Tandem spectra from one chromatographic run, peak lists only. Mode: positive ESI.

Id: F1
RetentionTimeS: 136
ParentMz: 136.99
peak_mz: [71.25,90.48,94.00,97.99,98.38,98.50,98.95,99.00,99.49,106.98,107.00,107.50,108.49,109.00,114.98,115.80,116.01,116.51,116.93,116.98,117.50,118.50,118.61,122.98,125.01,126.01,127.51,134.98]
RelativeIntensity: [77,149,101,298,141,103,72,105,84,99,663,107,402,97,152,118,999,105,86,51,173,123,83,68,298,108,68,68]

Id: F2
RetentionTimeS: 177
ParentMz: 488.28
peak_mz: [73.84,77.03,168.08,176.09,205.13,206.13,228.13,288.10,305.08,341.07,348.95,350.90,352.05,363.15,378.54,391.28,397.03,399.84,408.85,411.16,413.27,440.20,443.25,453.27,471.29,472.28,485.78,488.30]
RelativeIntensity: [49,53,53,53,49,47,50,54,50,49,61,53,74,52,47,45,51,46,51,46,144,51,59,53,46,52,56,999]

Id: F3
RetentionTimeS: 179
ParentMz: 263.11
peak_mz: [59.74,72.51,138.99,171.86,173.00,177.06,182.01,182.03,182.58,183.13,186.95,199.97,203.00,205.13,207.14,210.18,215.07,229.62,232.09,234.10,236.52,237.67,240.00,243.63,252.64,261.14,261.19,263.12]
RelativeIntensity: [82,82,82,82,86,103,79,78,90,108,78,90,79,90,149,97,82,108,97,82,90,82,82,95,181,203,106,999]

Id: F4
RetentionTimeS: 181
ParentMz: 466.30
peak_mz: [213.16,319.24,337.25,338.26,412.29,413.29,414.29,430.30,431.30,448.31,449.31,466.32]
RelativeIntensity: [48,68,156,74,999,312,40,658,187,210,57,126]

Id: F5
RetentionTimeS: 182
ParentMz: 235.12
peak_mz: [58.99,67.36,105.04,107.05,107.57,116.00,122.06,137.09,147.08,152.99,161.07,163.11,163.48,175.16,176.12,191.94,193.16,196.05,202.08,205.12,207.05,213.92,214.50,216.98,225.97,235.13,235.16,235.20]
RelativeIntensity: [75,88,72,69,107,69,75,78,73,76,75,72,75,88,75,76,92,75,76,119,73,70,89,78,85,999,177,70]

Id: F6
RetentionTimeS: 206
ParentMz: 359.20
peak_mz: [110.49,168.28,175.11,189.14,206.45,220.18,220.94,220.99,224.93,235.46,242.08,243.10,245.15,251.09,253.13,255.14,259.08,277.11,279.19,281.14,288.92,298.90,341.06,343.23,357.17,357.20,359.22,359.27]
RelativeIntensity: [51,61,62,52,58,51,51,63,52,62,55,88,69,49,50,59,54,57,64,50,89,55,51,52,81,64,999,57]

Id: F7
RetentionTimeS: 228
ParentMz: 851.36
peak_mz: [121.30,133.98,162.71,166.97,226.95,289.76,292.93,314.59,327.33,383.17,387.87,437.19,438.19,438.24,439.19,466.05,518.77,601.04,638.79,643.22,675.96,693.08,695.90,739.56,771.74,778.70,831.10,838.62]
RelativeIntensity: [54,53,51,58,62,76,71,69,55,60,54,999,361,115,85,80,74,61,55,64,62,61,65,53,53,53,57,57]

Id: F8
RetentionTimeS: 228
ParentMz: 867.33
peak_mz: [180.64,331.23,437.19,438.18,453.17,454.17,455.17,456.18,480.25,756.31,759.75,864.46]
RelativeIntensity: [57,40,40,64,999,187,142,66,51,41,61,42]

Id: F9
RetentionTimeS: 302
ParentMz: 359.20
peak_mz: [88.91,114.45,140.05,154.08,158.96,163.11,167.09,179.97,221.63,246.17,263.12,265.47,270.04,275.17,282.91,283.13,288.92,299.00,302.13,303.16,306.93,333.83,357.14,357.20,357.27,359.14,359.22,359.29]
RelativeIntensity: [88,108,88,74,108,106,94,76,86,141,86,76,88,86,121,86,215,92,116,84,78,82,215,82,125,84,999,82]

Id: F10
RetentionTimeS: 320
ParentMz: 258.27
peak_mz: [71.12,75.68,85.49,117.48,145.10,164.88,164.93,166.46,178.94,181.59,185.88,195.04,197.02,197.97,208.54,214.61,214.92,214.95,225.09,227.55,234.97,241.14,246.03,252.96,256.26,256.30,256.51,258.28]
RelativeIntensity: [60,49,48,50,54,58,58,48,49,70,48,62,49,52,59,52,50,52,52,52,50,59,49,63,99,91,62,999]

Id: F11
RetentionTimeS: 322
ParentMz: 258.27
peak_mz: [71.36,95.08,100.07,103.05,120.43,122.50,152.12,154.08,154.25,162.97,166.06,166.98,175.92,179.11,189.17,189.51,192.09,195.14,215.99,217.54,218.94,232.08,234.28,246.06,256.11,256.26,256.30,258.28]
RelativeIntensity: [57,57,52,69,63,67,55,60,60,57,70,52,60,55,53,54,60,59,67,72,58,62,67,55,57,140,87,999]

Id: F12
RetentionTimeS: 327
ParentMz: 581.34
peak_mz: [140.07,226.98,228.94,288.93,302.78,331.97,362.92,370.29,373.22,375.09,376.89,378.23,399.19,451.84,453.09,471.06,474.82,502.88,504.18,504.97,506.85,525.15,537.99,559.15,559.70,559.83,579.33,581.36]
RelativeIntensity: [55,72,76,63,76,60,109,55,58,69,61,61,58,57,82,57,63,61,66,58,57,64,66,67,75,58,60,999]

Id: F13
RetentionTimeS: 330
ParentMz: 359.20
peak_mz: [100.08,130.22,135.12,163.09,164.88,169.05,180.98,188.93,218.93,220.94,223.01,232.86,243.18,275.16,276.17,277.19,278.22,279.15,281.17,288.92,290.07,299.95,315.43,316.43,319.01,319.08,357.21,359.22]
RelativeIntensity: [79,79,81,98,72,74,81,91,75,118,75,79,81,142,77,79,95,75,77,255,90,112,93,84,77,100,200,999]

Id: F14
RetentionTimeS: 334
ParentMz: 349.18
peak_mz: [101.00,141.09,146.10,154.80,163.42,170.95,187.01,214.92,220.88,225.98,235.13,250.91,263.09,264.20,285.15,287.16,288.95,292.58,300.93,305.15,308.90,308.93,336.24,340.29,347.18,347.25,349.20,349.27]
RelativeIntensity: [50,50,45,76,60,59,54,47,52,48,40,56,52,57,61,42,49,57,47,46,41,47,41,42,72,72,999,43]

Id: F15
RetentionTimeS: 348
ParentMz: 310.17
peak_mz: [87.50,111.17,127.00,158.97,159.02,164.99,186.50,191.00,195.07,209.11,212.06,214.92,216.51,222.79,229.08,229.12,232.93,245.15,248.90,257.14,273.57,275.21,285.15,286.57,288.93,293.16,308.17,310.18]
RelativeIntensity: [67,85,67,74,69,88,77,77,87,71,64,92,88,69,72,72,80,122,66,72,100,69,77,67,69,90,124,999]

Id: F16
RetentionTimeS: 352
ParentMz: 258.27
peak_mz: [117.07,129.14,144.07,155.10,164.99,171.02,177.72,179.00,182.90,187.11,189.16,202.52,212.45,217.16,225.16,226.69,227.16,231.44,234.93,235.57,236.99,239.13,239.24,240.60,241.13,256.27,256.30,258.28]
RelativeIntensity: [67,51,56,45,47,46,49,49,42,49,53,47,55,54,67,56,45,50,56,46,59,56,42,57,57,42,111,999]

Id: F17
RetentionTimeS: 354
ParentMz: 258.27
peak_mz: [82.27,91.82,113.06,121.10,139.04,145.89,158.02,176.95,182.12,189.17,193.13,207.11,207.19,208.18,212.92,214.04,214.92,218.95,228.11,232.03,233.11,235.12,254.73,256.14,256.26,256.30,258.19,258.28]
RelativeIntensity: [60,83,77,57,69,60,65,62,72,79,63,97,90,63,63,80,60,59,89,77,70,77,59,79,153,270,57,999]

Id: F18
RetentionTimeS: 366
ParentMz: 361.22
peak_mz: [63.73,150.82,154.58,158.97,162.93,177.07,187.48,215.02,234.91,235.01,240.91,249.18,250.18,250.94,263.16,275.06,286.31,294.93,315.42,317.30,323.40,336.17,344.92,359.15,359.22,361.09,361.23,361.37]
RelativeIntensity: [36,42,42,93,33,38,34,34,33,31,40,34,33,34,30,29,54,28,32,37,38,38,42,30,268,29,999,32]

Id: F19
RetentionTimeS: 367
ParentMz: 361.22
peak_mz: [149.98,154.43,155.82,160.11,175.07,178.02,201.49,226.95,229.06,249.15,249.18,263.12,277.95,287.46,289.13,292.72,292.92,301.15,306.07,306.46,317.21,318.06,346.27,356.42,359.22,359.27,361.19,361.24]
RelativeIntensity: [22,21,21,21,21,21,24,33,25,28,21,24,24,27,23,22,21,25,25,32,25,33,27,21,120,30,79,999]

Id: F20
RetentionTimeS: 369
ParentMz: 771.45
peak_mz: [107.10,226.95,300.91,317.16,335.12,343.14,351.10,372.16,376.24,450.17,464.74,494.76,494.83,498.92,517.11,550.06,628.97,675.36,680.79,706.28,712.81,748.89,771.48]
RelativeIntensity: [71,111,84,71,67,73,77,66,96,69,71,84,67,73,77,75,101,82,77,84,71,71,999]

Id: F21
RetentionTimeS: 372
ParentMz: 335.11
peak_mz: [121.07,134.68,135.05,139.12,151.08,157.25,159.69,194.15,194.96,215.04,240.11,256.10,258.27,264.93,282.10,291.19,292.07,294.25,294.92,295.21,304.89,316.20,324.71,330.85,332.09,333.20,335.13,335.21]
RelativeIntensity: [52,52,94,51,45,54,48,48,55,50,44,63,97,50,69,91,44,55,62,50,60,63,56,53,46,105,999,69]

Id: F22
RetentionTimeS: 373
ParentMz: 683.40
peak_mz: [68.68,134.83,135.05,142.06,182.90,222.74,226.97,231.46,271.15,293.20,301.14,325.21,327.93,364.22,375.22,376.05,404.22,404.43,428.85,527.18,545.05,548.95,567.76,636.12,661.78,664.03,679.47,683.43]
RelativeIntensity: [31,33,24,24,24,25,30,31,24,24,25,24,25,24,35,24,30,23,24,24,24,27,30,31,24,25,24,999]

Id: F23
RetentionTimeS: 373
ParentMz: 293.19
peak_mz: [93.93,97.13,115.57,123.07,140.91,158.96,158.99,160.13,164.30,174.97,195.01,206.04,212.11,226.94,230.00,233.15,241.61,248.97,255.66,268.94,269.08,271.07,273.19,279.14,291.15,291.19,291.24,293.21]
RelativeIntensity: [75,65,74,68,81,74,72,93,70,63,101,74,79,74,83,65,99,81,90,66,75,68,79,95,70,314,88,999]

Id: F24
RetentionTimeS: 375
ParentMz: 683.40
peak_mz: [151.41,213.04,226.95,243.12,278.91,325.19,361.24,361.67,362.94,366.10,404.21,424.54,430.94,447.82,466.79,487.25,548.60,559.51,591.71,597.31,598.33,623.42,660.31,661.60,664.03,680.46,683.44,683.54]
RelativeIntensity: [37,41,50,38,37,37,40,41,44,45,45,37,36,45,37,49,46,36,39,42,39,36,36,37,36,47,999,39]

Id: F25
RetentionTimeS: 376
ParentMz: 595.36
peak_mz: [142.07,186.09,207.10,246.11,270.92,287.16,348.18,369.08,386.10,394.87,396.26,428.09,445.07,469.27,471.82,486.19,509.28,521.82,530.00,559.11,571.23,571.76,590.16,593.32,594.97,595.38,595.46,595.70]
RelativeIntensity: [70,57,60,54,70,88,57,54,67,70,54,57,54,61,58,58,66,81,52,58,58,52,55,61,57,999,87,57]

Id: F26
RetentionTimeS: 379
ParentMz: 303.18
peak_mz: [68.18,101.95,103.04,112.33,119.05,123.08,145.06,149.42,149.98,171.05,197.03,212.09,215.98,223.11,223.87,236.90,245.91,248.48,250.93,286.92,288.28,288.93,292.07,299.58,301.14,301.22,303.14,303.19]
RelativeIntensity: [27,33,41,28,28,26,28,45,37,38,40,31,31,36,29,27,33,29,30,34,28,27,35,39,70,28,53,999]

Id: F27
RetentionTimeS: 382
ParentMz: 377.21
peak_mz: [110.03,123.05,145.24,160.04,182.21,194.12,195.13,223.13,224.13,234.16,235.13,238.81,249.15,250.11,261.14,263.12,263.16,278.15,279.16,280.16,293.21,309.53,317.44,321.17,323.21,375.25,375.33,377.23]
RelativeIntensity: [104,49,48,49,61,104,75,256,133,69,49,48,176,49,128,76,71,76,865,58,47,62,58,76,56,275,52,999]

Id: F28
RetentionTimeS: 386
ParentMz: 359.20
peak_mz: [50.73,70.55,148.05,157.05,172.10,173.02,197.03,207.11,219.10,229.22,238.95,280.19,284.14,288.92,289.08,291.09,293.21,300.91,312.21,317.04,326.21,326.25,339.13,343.12,357.13,357.21,357.24,359.22]
RelativeIntensity: [95,94,75,65,68,82,89,74,67,70,70,68,79,99,89,90,97,74,102,65,63,85,94,77,70,70,79,999]

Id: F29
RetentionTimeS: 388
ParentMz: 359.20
peak_mz: [72.22,91.65,125.01,162.14,180.07,180.57,194.81,201.09,203.08,210.07,220.93,224.96,226.95,227.42,228.96,229.54,243.03,264.09,280.90,292.15,315.59,320.18,344.11,344.56,357.20,358.84,359.15,359.22]
RelativeIntensity: [21,33,22,24,33,25,25,21,29,24,37,23,39,27,28,21,24,23,26,26,21,25,24,23,22,21,22,999]

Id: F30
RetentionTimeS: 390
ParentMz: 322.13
peak_mz: [80.98,105.07,116.76,152.03,158.11,171.07,171.56,180.07,180.57,189.08,198.10,211.96,212.06,231.91,238.99,247.10,262.93,283.12,283.62,289.21,304.91,305.30,309.14,318.16,320.21,321.94,322.14,322.24]
RelativeIntensity: [166,180,193,285,184,691,216,465,419,856,189,267,235,184,262,207,226,235,267,207,180,170,193,175,198,193,999,276]

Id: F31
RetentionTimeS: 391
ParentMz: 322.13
peak_mz: [53.84,72.64,105.07,137.10,143.70,163.11,171.06,171.57,175.09,180.07,180.57,182.06,189.08,189.58,190.07,191.58,195.19,266.28,274.92,279.16,281.13,283.62,297.08,300.92,303.16,319.69,320.10,322.15]
RelativeIntensity: [117,106,152,88,86,100,110,102,90,999,459,86,129,92,117,96,102,100,102,100,102,92,88,92,152,96,96,536]

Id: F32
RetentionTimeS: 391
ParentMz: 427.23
peak_mz: [107.44,137.40,138.51,154.76,174.14,180.07,180.57,189.08,198.07,201.13,226.95,264.59,267.21,268.21,271.65,274.14,287.18,287.23,288.92,291.22,307.20,322.65,327.24,367.22,368.23,369.23,387.24,427.24]
RelativeIntensity: [73,73,79,73,137,88,94,74,74,84,94,89,99,154,83,76,79,142,78,84,124,81,136,999,281,88,83,88]

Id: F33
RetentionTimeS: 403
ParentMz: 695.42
peak_mz: [63.14,166.13,194.06,226.95,247.76,256.96,269.96,288.92,290.89,305.20,337.09,337.17,354.97,358.12,359.22,360.04,360.22,361.23,363.25,391.25,427.12,440.88,467.35,492.90,582.24,593.88,648.23,693.49]
RelativeIntensity: [72,56,60,113,69,67,60,54,67,66,53,67,63,77,999,56,65,66,109,63,67,67,57,66,73,67,66,60]

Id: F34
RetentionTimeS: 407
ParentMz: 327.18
peak_mz: [107.08,150.10,171.04,179.64,197.13,207.96,225.10,236.59,243.97,251.07,253.08,253.12,262.16,264.28,279.23,281.11,285.28,286.32,286.93,294.94,298.95,308.90,324.90,325.08,325.20,325.23,327.15,327.20]
RelativeIntensity: [36,40,37,37,46,37,39,58,39,40,44,46,40,41,43,40,116,41,59,53,38,53,39,40,47,47,46,999]

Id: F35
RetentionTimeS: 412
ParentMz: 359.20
peak_mz: [130.04,135.05,141.00,143.73,149.11,150.13,151.08,158.96,193.12,206.90,215.11,215.60,220.93,226.95,271.86,279.19,289.92,313.02,317.17,320.30,330.61,335.17,338.34,339.14,350.42,357.15,359.13,359.22]
RelativeIntensity: [62,82,73,59,63,58,58,67,59,61,57,62,70,140,61,59,59,59,63,63,55,61,63,62,58,117,78,999]

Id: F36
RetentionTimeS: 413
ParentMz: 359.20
peak_mz: [82.92,136.06,145.11,155.10,158.96,158.98,212.01,220.94,248.93,261.55,276.66,288.92,297.24,299.02,301.16,305.39,316.07,316.87,330.90,338.89,339.30,341.22,341.33,356.70,357.13,357.19,359.22,359.28]
RelativeIntensity: [67,58,72,67,51,62,56,55,52,74,59,94,49,53,60,51,73,62,51,66,59,53,56,69,67,83,999,69]

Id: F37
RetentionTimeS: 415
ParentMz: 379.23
peak_mz: [158.97,176.12,222.16,223.13,224.14,226.95,235.13,242.94,250.16,261.15,277.14,279.15,280.16,280.21,280.85,296.12,299.88,302.24,338.10,340.97,353.25,354.05,376.88,377.14,377.18,377.23,377.32,379.24]
RelativeIntensity: [74,92,82,69,54,53,76,51,53,90,61,395,78,62,53,55,64,54,53,53,69,57,61,101,78,999,61,377]

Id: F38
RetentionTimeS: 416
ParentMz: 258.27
peak_mz: [110.11,111.12,112.08,113.13,125.83,133.10,146.06,156.89,167.89,170.10,175.04,180.99,188.03,189.17,196.61,197.10,201.01,207.45,209.93,215.03,225.16,234.94,239.25,240.26,241.15,256.15,256.26,258.28]
RelativeIntensity: [109,62,62,62,54,66,62,56,73,62,57,62,66,59,60,69,60,57,80,60,66,75,62,57,66,62,314,999]

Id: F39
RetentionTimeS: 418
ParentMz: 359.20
peak_mz: [105.93,121.14,123.10,135.11,139.11,141.15,159.87,163.11,193.12,208.01,215.99,220.94,235.05,248.18,275.82,288.92,298.85,311.18,315.72,325.82,333.85,336.39,338.35,356.34,357.20,358.96,359.16,359.22]
RelativeIntensity: [7,6,7,7,7,8,8,8,8,8,7,12,8,7,7,18,7,7,7,7,7,7,8,7,10,8,11,999]

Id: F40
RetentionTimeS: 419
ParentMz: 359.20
peak_mz: [77.28,80.55,100.08,127.89,140.16,157.10,184.26,192.14,194.13,201.04,209.80,215.79,220.94,221.11,233.01,276.30,288.92,289.92,295.15,307.46,316.01,326.20,338.38,356.38,357.20,357.40,359.22,359.34]
RelativeIntensity: [19,17,26,17,21,18,20,16,17,18,17,19,19,19,16,19,76,17,20,18,21,17,22,18,27,18,999,21]

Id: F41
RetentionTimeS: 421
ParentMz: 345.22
peak_mz: [122.03,173.10,173.29,176.14,230.96,234.92,235.13,244.04,251.20,262.92,269.21,270.32,270.87,275.16,277.90,278.90,284.15,300.44,301.17,329.16,343.15,343.22,343.26,345.20,345.24]
RelativeIntensity: [56,82,63,67,61,58,69,64,66,66,72,61,85,67,67,77,75,87,71,63,135,58,63,180,999]

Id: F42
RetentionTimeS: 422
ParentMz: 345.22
peak_mz: [63.85,149.37,151.07,165.13,179.11,197.12,210.91,214.69,224.57,235.13,236.13,255.90,259.20,266.11,266.92,267.16,270.32,272.92,281.49,286.32,301.18,307.26,324.08,327.19,330.55,343.14,343.23,345.24]
RelativeIntensity: [52,47,40,33,43,43,44,36,39,44,49,55,33,40,38,45,60,34,46,37,38,34,57,35,40,89,98,999]

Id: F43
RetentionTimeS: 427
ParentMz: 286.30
peak_mz: [75.64,124.59,132.03,137.71,141.05,154.17,166.55,175.77,184.03,206.68,208.50,220.93,226.17,235.27,242.50,244.14,255.12,261.95,265.89,268.13,268.30,269.30,277.05,277.63,284.33,286.05,286.08,286.31]
RelativeIntensity: [17,21,19,17,17,17,19,19,21,17,19,34,17,16,19,20,17,22,22,17,24,26,18,17,133,19,20,999]

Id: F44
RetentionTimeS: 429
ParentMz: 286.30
peak_mz: [148.07,168.76,205.95,211.11,220.94,245.93,266.20,267.21,268.30,275.21,284.30,284.33,286.13,286.31]
RelativeIntensity: [34,43,46,47,29,49,49,40,43,38,86,170,36,999]

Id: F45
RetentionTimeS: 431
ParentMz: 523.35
peak_mz: [273.18,274.18,523.37]
RelativeIntensity: [999,288,762]

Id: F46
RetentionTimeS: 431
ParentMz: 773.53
peak_mz: [273.18,274.18,275.18,523.37,773.56]
RelativeIntensity: [999,185,62,61,546]

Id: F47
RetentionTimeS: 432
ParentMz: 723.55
peak_mz: [267.16,273.18,285.17,286.18,303.18,304.19,495.37,496.38,497.38,513.38,514.39,515.39,531.39,532.40,591.36,653.33,654.32,723.58]
RelativeIntensity: [291,91,327,67,388,69,999,341,84,855,314,80,150,44,61,87,58,181]

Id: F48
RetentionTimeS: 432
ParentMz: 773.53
peak_mz: [273.18,274.18,524.37,773.56]
RelativeIntensity: [999,118,40,642]

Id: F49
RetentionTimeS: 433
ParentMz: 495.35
peak_mz: [193.19,226.98,229.22,248.19,257.20,266.20,267.16,268.16,273.18,275.20,285.17,286.18,303.18,304.19,321.20,362.29,363.29,371.30,371.80,372.30,380.30,380.80,381.31,382.81,425.22,426.23,495.37,495.56]
RelativeIntensity: [79,77,180,99,99,89,902,254,115,126,840,142,642,140,124,244,78,766,286,175,482,235,100,89,232,135,999,87]

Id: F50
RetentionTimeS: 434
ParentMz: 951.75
peak_mz: [267.16,268.17,285.11,285.17,286.04,286.18,303.18,303.24,304.19,305.19,321.20,495.37,496.37,513.38,514.38,531.40,723.58,724.58,725.58,727.58,741.59]
RelativeIntensity: [551,120,44,830,46,113,574,43,81,45,91,999,185,358,155,93,680,309,95,51,236]

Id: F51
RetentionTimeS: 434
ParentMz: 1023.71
peak_mz: [273.18,274.18,523.37,524.37,768.55,773.56,774.56,1019.75,1023.75]
RelativeIntensity: [999,130,363,143,66,293,156,46,343]

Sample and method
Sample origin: Cyanobacteria
Acquired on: maXis
Preparation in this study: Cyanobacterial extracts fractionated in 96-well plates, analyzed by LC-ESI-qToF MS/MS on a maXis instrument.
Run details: method: LC-ESI-qToF MS/MS, maXis
Title: Cyanobacteria
Repository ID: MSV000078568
